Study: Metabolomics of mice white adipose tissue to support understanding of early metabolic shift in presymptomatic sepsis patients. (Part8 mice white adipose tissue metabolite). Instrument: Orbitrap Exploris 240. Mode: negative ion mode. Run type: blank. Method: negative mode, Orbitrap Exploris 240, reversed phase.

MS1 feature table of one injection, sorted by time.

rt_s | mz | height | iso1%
470 | 608.736 | 3.8e4 | -
470 | 288.936 | 3.0e4 | -
470 | 452.850 | 2.5e4 | -
470 | 480.793 | 2.5e4 | -
471 | 316.948 | 1.1e5 | -
471 | 371.901 | 1.0e5 | -
471 | 669.749 | 4.3e4 | -
471 | 690.750 | 3.6e4 | -
471 | 256.868 | 3.1e4 | -
471 | 142.929 | 3.0e4 | -
471 | 505.801 | 2.9e4 | -
471 | 121.923 | 2.7e4 | -
471 | 215.862 | 2.7e4 | -
471 | 209.928 | 2.6e4 | -
471 | 525.772 | 2.5e4 | -
471 | 285.940 | 2.4e4 | -
471 | 624.754 | 4.3e4 | -
471 | 511.818 | 4.0e4 | -
471 | 766.694 | 3.2e4 | -
471 | 327.906 | 3.1e4 | -
471 | 221.940 | 2.5e4 | -
472 | 219.951 | 6.4e4 | -
472 | 198.932 | 4.7e4 | -
472 | 541.824 | 4.3e4 | -
472 | 616.768 | 3.0e4 | -
472 | 204.897 | 2.9e4 | -
472 | 214.926 | 2.7e4 | -
473 | 754.740 | 6.9e4 | -
473 | 189.940 | 3.4e4 | -
473 | 165.894 | 3.1e4 | -
473 | 148.939 | 2.7e4 | -
473 | 209.919 | 4.6e4 | -
473 | 480.811 | 3.8e4 | -
473 | 141.936 | 3.7e4 | -
473 | 407.879 | 3.5e4 | -
473 | 582.881 | 3.0e4 | -
474 | 315.182 | 9.9e4 | -
474 | 223.901 | 8.2e4 | -
474 | 688.752 | 5.8e4 | -
474 | 630.764 | 2.5e4 | -
475 | 511.827 | 4.1e4 | -
475 | 517.779 | 3.9e4 | -
475 | 344.864 | 2.9e4 | -
475 | 402.867 | 2.9e4 | -
475 | 136.984 | 2.5e4 | -
475 | 542.822 | 8.4e4 | -
475 | 219.951 | 8.1e4 | -
475 | 556.720 | 3.6e4 | -
475 | 171.886 | 3.0e4 | -
475 | 417.851 | 3.0e4 | -
475 | 324.908 | 2.8e4 | -
475 | 306.908 | 2.5e4 | -
476 | 396.891 | 9.6e4 | -
476 | 462.805 | 9.5e4 | -
476 | 676.797 | 7.1e4 | -
476 | 426.829 | 3.7e4 | -
476 | 673.742 | 3.1e4 | -
476 | 414.851 | 3.1e4 | -
477 | 247.902 | 7.6e4 | -
477 | 275.906 | 7.0e4 | -
477 | 390.872 | 4.2e4 | -
477 | 341.179 | 3.4e4 | -
477 | 251.938 | 3.4e4 | -
477 | 256.921 | 3.3e4 | -
477 | 392.894 | 3.2e4 | -
477 | 394.818 | 3.0e4 | -
477 | 478.777 | 5.4e4 | -
477 | 178.904 | 3.5e4 | -
477 | 507.876 | 3.2e4 | -
477 | 348.839 | 2.8e4 | -
477 | 314.848 | 2.8e4 | -
477 | 519.778 | 2.8e4 | -
478 | 430.067 | 9.4e4 | -
478 | 102.934 | 7.8e4 | -
478 | 223.134 | 6.9e4 | -
478 | 236.105 | 6.0e4 | -
478 | 223.951 | 3.1e4 | -
478 | 221.954 | 2.8e4 | -
478 | 239.067 | 1.0e5 | -
478 | 418.041 | 1.0e5 | -
478 | 180.067 | 6.6e4 | -
478 | 290.890 | 3.1e4 | -
479 | 622.707 | 6.3e4 | -
479 | 276.874 | 4.3e4 | -
479 | 660.824 | 4.2e4 | -
479 | 147.942 | 3.6e4 | -
479 | 178.961 | 3.0e4 | -
479 | 305.910 | 2.5e4 | -
480 | 435.206 | 7.0e4 | -
480 | 207.968 | 5.6e4 | -
480 | 474.781 | 3.9e4 | -
480 | 256.868 | 3.6e4 | -
480 | 146.884 | 3.3e4 | -
480 | 439.836 | 3.1e4 | -
480 | 136.906 | 2.9e4 | -
480 | 189.889 | 2.7e4 | -
480 | 223.901 | 9.5e4 | -
480 | 205.883 | 4.3e4 | -
480 | 402.851 | 3.1e4 | -
480 | 690.694 | 3.0e4 | -
480 | 309.173 | 2.9e4 | -
480 | 121.923 | 2.8e4 | -
481 | 145.923 | 9.9e4 | -
481 | 241.914 | 8.9e4 | -
481 | 183.856 | 8.8e4 | -
481 | 83.931 | 7.9e4 | -
481 | 195.139 | 7.8e4 | -
481 | 174.926 | 7.6e4 | -
481 | 147.947 | 7.3e4 | -
481 | 127.942 | 7.0e4 | -
481 | 102.934 | 6.6e4 | -
481 | 397.138 | 4.4e4 | -
481 | 131.944 | 4.2e4 | -
481 | 171.947 | 4.2e4 | -
481 | 284.878 | 4.1e4 | -
481 | 202.929 | 3.9e4 | -
481 | 392.894 | 3.1e4 | -
481 | 285.940 | 3.1e4 | -
481 | 114.949 | 2.9e4 | -
481 | 464.880 | 2.8e4 | -
481 | 162.934 | 2.6e4 | -
481 | 186.888 | 2.6e4 | -
481 | 384.874 | 2.4e4 | -
482 | 465.964 | 6.5e4 | -
482 | 489.825 | 4.3e4 | -
482 | 617.768 | 4.1e4 | -
482 | 437.222 | 3.9e4 | -
482 | 147.939 | 3.5e4 | -
482 | 486.974 | 3.5e4 | -
482 | 451.808 | 3.1e4 | -
482 | 328.891 | 2.5e4 | -
483 | 401.993 | 9.6e4 | -
483 | 194.082 | 9.4e4 | -
483 | 416.008 | 7.5e4 | -
483 | 622.761 | 6.9e4 | -
483 | 327.831 | 4.6e4 | -
483 | 87.925 | 3.5e4 | -
483 | 463.890 | 3.0e4 | -
483 | 515.823 | 2.6e4 | -
484 | 576.861 | 3.2e4 | -
484 | 620.764 | 1.1e5 | -
484 | 756.741 | 3.9e4 | -
484 | 141.868 | 3.1e4 | -
485 | 473.836 | 8.9e4 | -
485 | 384.935 | 7.0e4 | -
485 | 146.935 | 5.9e4 | -
485 | 353.849 | 5.6e4 | -
485 | 266.896 | 4.2e4 | -
485 | 75.009 | 3.4e4 | -
485 | 174.865 | 2.4e4 | -
486 | 223.901 | 1.1e5 | -
486 | 601.324 | 1.0e5 | -
486 | 487.994 | 8.2e4 | 34
486 | 476.831 | 5.9e4 | -
486 | 435.206 | 5.7e4 | -
486 | 209.919 | 3.9e4 | -
486 | 778.711 | 3.6e4 | -
486 | 398.887 | 3.4e4 | -
486 | 498.785 | 2.7e4 | -
486 | 472.812 | 2.5e4 | -
486 | 388.889 | 2.4e4 | -
486 | 362.049 | 1.2e5 | -
486 | 347.841 | 3.2e4 | -
486 | 89.941 | 2.4e4 | -
487 | 382.012 | 1.1e5 | -
487 | 686.752 | 9.8e4 | -
487 | 394.085 | 8.2e4 | -
487 | 359.032 | 5.9e4 | -
487 | 404.114 | 4.6e4 | -
487 | 103.920 | 4.5e4 | -
487 | 384.056 | 4.1e4 | -
487 | 673.742 | 3.2e4 | -
487 | 288.936 | 3.2e4 | -
487 | 249.153 | 3.1e4 | -
487 | 309.172 | 3.1e4 | -
488 | 338.022 | 9.9e4 | -
488 | 471.837 | 6.4e4 | -
488 | 325.997 | 6.4e4 | -
488 | 248.922 | 4.6e4 | -
488 | 497.850 | 3.5e4 | -
488 | 397.138 | 3.0e4 | -
488 | 285.853 | 2.8e4 | -
488 | 406.862 | 2.5e4 | -
488 | 457.311 | 1.1e5 | -
488 | 556.228 | 5.9e4 | -
488 | 147.939 | 5.2e4 | -
489 | 179.903 | 3.3e4 | -
489 | 608.735 | 3.0e4 | -
490 | 219.951 | 8.6e4 | -
490 | 102.934 | 6.9e4 | -
490 | 589.762 | 6.2e4 | -
490 | 348.839 | 3.3e4 | -
490 | 405.849 | 3.0e4 | -
490 | 403.849 | 3.0e4 | -
490 | 214.926 | 2.9e4 | -
490 | 136.906 | 2.7e4 | -
490 | 484.834 | 5.2e4 | -
490 | 172.894 | 5.0e4 | -
490 | 278.890 | 3.9e4 | -
490 | 355.849 | 3.6e4 | -
